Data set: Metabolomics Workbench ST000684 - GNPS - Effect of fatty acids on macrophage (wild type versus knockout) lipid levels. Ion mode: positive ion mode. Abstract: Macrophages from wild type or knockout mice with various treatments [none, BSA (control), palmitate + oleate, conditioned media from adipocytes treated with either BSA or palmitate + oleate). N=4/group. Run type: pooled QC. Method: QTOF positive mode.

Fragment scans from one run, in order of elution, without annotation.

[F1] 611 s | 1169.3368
m/z 1169.3438 (100%), 1165.5923 (1%), 1109.6938 (1%), 1109.5482 (1%), 1005.7164 (1%), 927.7310 (1%), 901.7070 (1%), 891.2515 (8%), 891.1981 (1%), 890.8055 (1%), 890.7507 (1%), 890.2595 (1%), 889.7358 (1%), 851.7092 (3%), 813.7358 (1%), 352.3528 (1%), 59.0633 (2%).

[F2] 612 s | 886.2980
m/z 886.2944 (100%), 869.7535 (12%), 868.7452 (2%), 627.5281 (8%), 626.5209 (8%), 625.5175 (2%), 614.8961 (3%), 613.8909 (26%), 613.5097 (9%), 612.8863 (2%), 612.5068 (8%), 611.5037 (2%), 582.8376 (5%), 581.8331 (54%), 580.8282 (5%), 567.5571 (2%), 565.5090 (7%), 564.5082 (10%), 563.5036 (4%), 539.4926 (5%), 538.4913 (7%), 537.4875 (4%), 313.2624 (2%).

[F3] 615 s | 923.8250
m/z 906.7631 (34%), 650.5225 (43%), 649.5194 (18%), 624.5067 (41%), 623.5038 (21%), 578.5219 (100%), 577.5186 (76%), 339.2896 (4%), 313.2729 (5%), 312.2411 (7%), 311.2371 (11%), 293.2267 (6%).

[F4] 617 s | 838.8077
m/z 838.8031 (100%), 821.7753 (3%), 593.5716 (42%), 579.5230 (4%), 567.5557 (60%), 566.5526 (5%), 565.5406 (60%), 564.5343 (5%), 551.5008 (8%), 550.4913 (8%), 549.4865 (73%), 539.5245 (42%), 538.5219 (4%).

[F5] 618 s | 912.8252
m/z 912.8272 (100%), 895.8121 (6%), 877.8308 (3%), 877.8001 (7%), 854.7134 (1%), 830.7141 (1%), 828.7108 (1%), 827.7144 (7%), 653.5667 (2%), 653.5386 (1%), 652.5591 (3%), 639.5680 (11%), 638.5756 (4%), 627.5377 (1%), 625.5273 (2%), 623.5060 (3%), 613.8912 (1%), 613.5650 (3%), 612.8886 (3%), 612.5613 (2%), 612.5325 (1%), 609.8599 (2%), 608.8530 (3%), 579.5273 (3%), 578.5233 (2%), 577.5193 (1%), 567.5541 (17%), 566.5422 (2%), 565.5488 (4%), 564.5357 (2%), 552.5086 (1%), 539.5245 (1%), 538.5189 (1%), 387.3121 (1%), 313.2752 (1%), 311.2328 (1%).

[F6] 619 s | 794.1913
m/z 777.7913 (16%), 777.7509 (21%), 777.7225 (21%), 777.5857 (16%), 653.5563 (19%), 653.5453 (14%), 653.5309 (66%), 652.5446 (14%), 609.5651 (5%), 551.5242 (9%), 551.4960 (13%), 549.4963 (63%), 549.4735 (25%), 523.4981 (32%), 523.4656 (100%), 522.4913 (51%), 521.5234 (13%), 521.4689 (96%), 521.4408 (37%), 519.4658 (13%), 495.4514 (17%), 294.2717 (6%), 184.0720 (20%).

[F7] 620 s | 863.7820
m/z 863.7919 (100%), 846.7956 (1%), 604.5342 (7%), 592.5697 (16%), 590.5490 (5%), 577.5192 (3%), 575.5042 (15%), 566.5532 (2%), 564.5389 (25%), 563.5355 (7%), 59.0628 (9%).

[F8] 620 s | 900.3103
m/z 883.7667 (72%), 882.7640 (16%), 865.7537 (4%), 627.5250 (90%), 626.5211 (100%), 625.5188 (34%), 601.5095 (21%), 600.5052 (22%), 599.4980 (10%), 579.5250 (59%), 578.5219 (81%), 577.5176 (33%), 553.5085 (34%), 552.5063 (52%), 551.5022 (25%), 340.2888 (5%), 339.2889 (5%), 315.2666 (5%), 314.2686 (16%), 313.2660 (17%), 288.2393 (9%), 287.2368 (10%), 270.2287 (5%), 269.2274 (6%), 203.1786 (7%).

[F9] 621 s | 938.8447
m/z 938.8379 (100%), 921.8477 (5%), 921.8042 (2%), 921.7571 (2%), 907.7607 (1%), 903.8409 (5%), 903.8093 (2%), 880.7664 (2%), 880.7248 (2%), 878.7252 (1%), 856.7868 (2%), 856.7234 (4%), 853.7238 (26%), 679.5685 (2%), 678.5659 (2%), 665.5782 (1%), 664.5868 (2%), 653.5787 (2%), 651.5356 (5%), 650.5170 (1%), 649.5168 (2%), 639.5674 (10%), 638.5792 (2%), 637.5676 (2%), 625.5190 (3%), 616.5141 (2%), 615.4948 (1%), 605.5352 (3%), 593.5729 (11%), 592.5582 (3%), 592.5362 (2%), 591.5667 (3%), 577.5096 (4%), 565.5336 (2%), 551.4844 (1%), 339.2867 (2%).

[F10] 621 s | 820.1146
m/z 803.7160 (12%), 803.5179 (8%), 802.7840 (4%), 743.6477 (8%), 743.6131 (15%), 725.6336 (15%), 575.5023 (27%), 551.4846 (7%), 549.5060 (38%), 549.4810 (100%), 548.5215 (37%), 548.4772 (20%), 547.4751 (93%), 534.4947 (16%), 523.4643 (23%), 521.4744 (5%), 521.4567 (19%), 520.4951 (10%).

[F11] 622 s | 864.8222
m/z 864.8186 (100%), 847.7955 (3%), 593.5723 (45%), 592.5679 (2%), 591.5557 (21%), 577.5188 (9%), 576.5081 (5%), 575.5022 (44%), 567.5568 (15%), 565.5404 (45%), 564.5388 (3%).

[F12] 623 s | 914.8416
m/z 914.8351 (100%), 897.8126 (8%), 641.5724 (9%), 625.5208 (11%), 615.5577 (4%), 613.8932 (24%), 612.8865 (58%), 611.8801 (89%), 610.8729 (91%), 609.8701 (13%), 593.5729 (14%), 567.5552 (10%).

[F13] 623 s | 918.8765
m/z 615.9004 (12%), 614.8952 (96%), 613.8915 (100%), 612.8867 (11%), 88.1133 (13%).

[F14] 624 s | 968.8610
m/z 968.8589 (100%), 88.1131 (11%), 69.0466 (1%).

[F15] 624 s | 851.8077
m/z 834.7602 (7%), 580.5283 (44%), 579.5258 (48%), 578.5234 (100%), 577.5140 (90%), 576.5059 (32%), 575.5040 (6%), 563.5024 (5%), 554.5125 (12%), 553.5107 (17%), 552.5182 (69%), 551.4945 (49%), 550.4904 (27%), 549.4874 (7%).

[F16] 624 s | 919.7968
m/z 615.8988 (61%), 614.8957 (100%), 613.8917 (53%).

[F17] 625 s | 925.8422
m/z 922.8442 (5%), 908.7802 (87%), 890.7693 (6%), 654.5526 (7%), 652.5391 (69%), 651.5353 (29%), 626.5230 (100%), 625.5198 (47%), 624.5067 (9%), 606.5547 (4%), 604.5386 (85%), 603.5351 (46%), 578.5236 (63%), 577.5190 (39%), 552.5052 (13%), 551.5026 (10%), 340.2920 (9%), 339.2893 (15%), 314.2599 (8%), 313.2574 (15%), 288.2407 (5%), 287.2368 (11%), 269.2267 (6%), 203.1788 (7%).

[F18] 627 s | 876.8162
m/z 859.7686 (28%), 841.7549 (6%), 605.5429 (34%), 604.5384 (27%), 603.5288 (84%), 602.5222 (62%), 601.5219 (16%), 579.5262 (52%), 578.5225 (46%), 577.5145 (100%), 576.5074 (75%), 575.5022 (26%), 553.5110 (20%), 552.5071 (21%), 551.4983 (10%).

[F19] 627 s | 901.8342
m/z 898.9157 (4%), 884.7790 (76%), 866.7679 (10%), 630.5537 (7%), 628.5376 (100%), 627.5344 (54%), 604.5377 (46%), 603.5344 (18%), 602.5225 (93%), 601.5191 (53%), 600.5078 (4%), 578.5234 (35%), 577.5204 (20%), 552.5073 (45%), 551.5043 (31%), 316.2714 (7%), 315.2679 (10%), 313.2735 (6%), 289.2531 (4%).

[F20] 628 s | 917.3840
m/z 614.8962 (11%), 613.8927 (79%), 612.8859 (100%), 611.8815 (16%).

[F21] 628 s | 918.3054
m/z 614.8984 (23%), 613.8918 (100%), 612.8875 (22%).

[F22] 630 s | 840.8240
m/z 840.8225 (59%), 567.5558 (100%), 566.5534 (9%), 552.5070 (11%), 551.5025 (71%).

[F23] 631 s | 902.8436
m/z 885.7814 (66%), 867.7720 (5%), 629.5400 (100%), 628.5373 (75%), 627.5352 (19%), 603.5314 (31%), 602.5219 (6%), 601.5121 (10%), 600.5054 (7%), 581.5377 (27%), 580.5353 (24%), 579.5291 (19%), 578.5204 (11%), 553.5074 (37%), 552.5048 (44%), 551.5027 (14%), 316.2701 (8%), 315.2696 (9%), 314.2752 (5%), 313.2741 (5%).

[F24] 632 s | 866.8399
m/z 866.8386 (84%), 849.8138 (5%), 593.5725 (95%), 592.5699 (7%), 578.5254 (16%), 577.5185 (93%), 567.5566 (100%), 566.5541 (9%).

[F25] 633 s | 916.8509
m/z 916.8521 (100%), 899.8211 (7%), 898.8745 (1%), 856.7435 (1%), 643.5834 (2%), 642.5413 (1%), 628.5389 (2%), 627.5316 (8%), 617.5438 (1%), 616.5427 (2%), 615.5504 (5%), 614.9077 (1%), 613.8871 (3%), 612.8880 (7%), 611.8827 (1%), 603.5400 (1%), 595.5859 (18%), 578.5284 (1%), 567.5491 (3%), 341.3077 (1%), 287.2326 (2%), 269.2259 (2%), 203.1794 (1%), 84.0822 (1%).

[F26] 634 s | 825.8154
m/z 552.5051 (100%), 551.5016 (69%).

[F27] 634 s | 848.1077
m/z 813.5927 (5%), 812.8320 (7%), 812.7717 (5%), 761.5916 (5%), 663.6363 (5%), 603.5292 (16%), 577.5154 (100%), 576.5265 (5%), 576.4963 (8%), 575.4974 (88%), 565.5592 (7%), 552.5060 (40%), 551.4971 (43%), 549.4844 (96%), 548.5148 (9%), 548.4890 (11%), 547.4958 (5%), 239.2258 (6%).

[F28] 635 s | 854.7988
m/z 854.7982 (100%), 581.5306 (23%), 580.5294 (36%), 579.5247 (24%), 578.5204 (9%), 577.5171 (2%), 555.5148 (11%), 554.5132 (18%), 553.5080 (16%), 552.5042 (7%).

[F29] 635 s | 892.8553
m/z 892.8517 (89%), 875.8289 (6%), 604.5389 (10%), 603.5339 (62%), 593.5715 (100%), 592.5703 (9%).

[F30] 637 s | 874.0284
m/z 871.0156 (18%), 856.7894 (17%), 813.7570 (7%), 689.6304 (7%), 616.5792 (28%), 616.5584 (47%), 615.5583 (27%), 615.5392 (6%), 614.5569 (13%), 603.5770 (9%), 603.5303 (50%), 603.4981 (9%), 602.4998 (6%), 601.5193 (85%), 600.5497 (6%), 600.5121 (18%), 600.4869 (22%), 599.5126 (17%), 599.4908 (18%), 591.5574 (6%), 577.5214 (32%), 577.4856 (8%), 576.5456 (22%), 575.4991 (100%), 574.5327 (19%), 573.5098 (13%), 552.5606 (8%), 552.5078 (24%), 551.5581 (8%), 551.5182 (24%), 551.4977 (7%), 549.4529 (10%), 549.4255 (15%), 325.2699 (6%), 314.2711 (6%), 240.2656 (9%).

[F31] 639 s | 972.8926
m/z 972.8961 (100%), 603.5308 (1%), 577.5224 (1%), 88.1130 (19%).

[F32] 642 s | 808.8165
m/z 791.7484 (18%), 563.5408 (31%), 549.4891 (25%), 537.5251 (69%), 535.5089 (100%), 523.4720 (4%), 509.4940 (23%).

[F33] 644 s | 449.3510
m/z 431.1032 (4%), 102.1310 (4%), 59.0625 (100%).

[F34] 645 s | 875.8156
m/z 875.8080 (100%), 604.5378 (2%), 603.5294 (15%), 602.5123 (2%), 577.5169 (33%), 576.5022 (4%), 575.5073 (3%).

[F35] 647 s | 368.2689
m/z 368.2681 (49%), 323.3263 (5%), 90.1180 (5%), 89.1164 (49%), 88.1129 (100%).

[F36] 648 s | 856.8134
m/z 791.5589 (6%), 601.5151 (8%), 600.5079 (8%), 599.5034 (8%), 583.6129 (8%), 583.5474 (56%), 582.5421 (100%), 581.5428 (54%), 580.5308 (21%), 579.5366 (9%), 578.5137 (5%), 573.4793 (6%), 567.5540 (9%), 555.5104 (25%), 554.5085 (48%), 553.5097 (37%), 552.5114 (17%), 551.4988 (9%).

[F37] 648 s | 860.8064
m/z 860.7990 (100%), 843.7791 (23%), 603.5304 (6%), 601.5133 (12%), 589.5521 (14%), 587.5381 (44%), 577.5176 (5%), 575.5035 (6%), 563.5391 (45%), 561.5236 (41%), 537.5231 (23%).

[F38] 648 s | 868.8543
m/z 868.8451 (100%), 595.5884 (38%), 594.5664 (3%), 581.5381 (6%), 580.5378 (9%), 579.5343 (31%), 567.5568 (36%), 566.5426 (2%), 551.5062 (3%).

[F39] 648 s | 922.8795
m/z 922.8871 (100%), 623.6104 (43%), 622.6003 (4%), 604.5433 (3%), 603.5343 (23%), 88.1125 (4%).

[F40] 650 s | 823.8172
m/z 806.7671 (26%), 578.5269 (11%), 577.5272 (6%), 566.5519 (13%), 564.5393 (31%), 563.5378 (14%), 552.5153 (17%), 551.5023 (68%), 550.5256 (100%), 549.5193 (52%), 538.5239 (13%), 537.5294 (7%), 524.5107 (51%), 523.5026 (27%).
